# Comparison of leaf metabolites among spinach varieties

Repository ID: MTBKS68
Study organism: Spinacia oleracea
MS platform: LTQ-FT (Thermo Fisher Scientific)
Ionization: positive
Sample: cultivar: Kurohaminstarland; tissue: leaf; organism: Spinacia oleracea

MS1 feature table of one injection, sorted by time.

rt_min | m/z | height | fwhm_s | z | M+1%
47.88 | 392.294 | 1.5e5 | 32 | 2 | 42
47.88 | 392.302 | 4.8e4 | 35 | - | -
47.91 | 380.032 | 1.1e5 | 155 | - | -
48.05 | 784.603 | 2.0e5 | 24 | - | -
48.05 | 779.554 | 4.8e4 | 38 | - | -
48.05 | 586.448 | 4.7e4 | 22 | - | -
48.05 | 765.523 | 4.7e4 | 12 | - | -
48.05 | 749.513 | 4.6e4 | 43 | - | -
48.11 | 626.480 | 5.7e4 | 45 | - | -
48.13 | 585.453 | 6.9e5 | 36 | - | -
48.13 | 778.552 | 1.0e5 | 40 | - | -
48.16 | 601.426 | 3.7e5 | 28 | 1 | 50
48.19 | 1096.876 | 5.6e4 | 35 | 1 | 68
48.21 | 747.507 | 3.7e5 | 47 | - | -
48.27 | 586.456 | 2.9e5 | 45 | 1 | 24
48.29 | 1355.788 | 6.3e4 | 50 | 1 | 88
48.32 | 748.510 | 1.8e5 | 45 | - | -
48.32 | 643.590 | 6.8e4 | 62 | - | -
48.32 | 1101.701 | 6.4e4 | 102 | 1 | 62
48.37 | 601.429 | 1.3e5 | 8 | - | -
48.40 | 585.453 | 5.5e5 | 12 | - | -
48.40 | 764.534 | 5.5e5 | 52 | 1 | 45
48.40 | 378.036 | 3.8e5 | 22 | 1 | 13
48.40 | 377.042 | 7.6e4 | 43 | 1 | 36
48.40 | 759.574 | 5.6e4 | 81 | - | -
48.40 | 392.796 | 5.5e4 | 15 | - | -
48.40 | 765.523 | 4.5e4 | 12 | - | -
48.43 | 235.181 | 2.1e5 | 16 | 1 | 18
48.49 | 666.606 | 4.8e4 | 52 | 1 | 41
48.52 | 377.041 | 6.8e4 | 53 | 1 | 9
48.54 | 235.180 | 2.2e5 | 21 | 1 | 17
48.66 | 235.181 | 1.8e5 | 10 | - | -
48.87 | 540.612 | 4.8e4 | 102 | - | -
48.90 | 738.507 | 1.7e5 | 59 | 1 | 49
48.93 | 235.180 | 1.9e5 | 26 | - | -
48.99 | 540.947 | 4.5e4 | 119 | - | -
49.21 | 235.181 | 1.5e5 | 12 | 1 | 21
49.28 | 378.035 | 2.5e5 | 62 | - | -
49.40 | 235.181 | 1.8e5 | 22 | - | -
49.69 | 380.032 | 7.7e4 | 44 | - | -
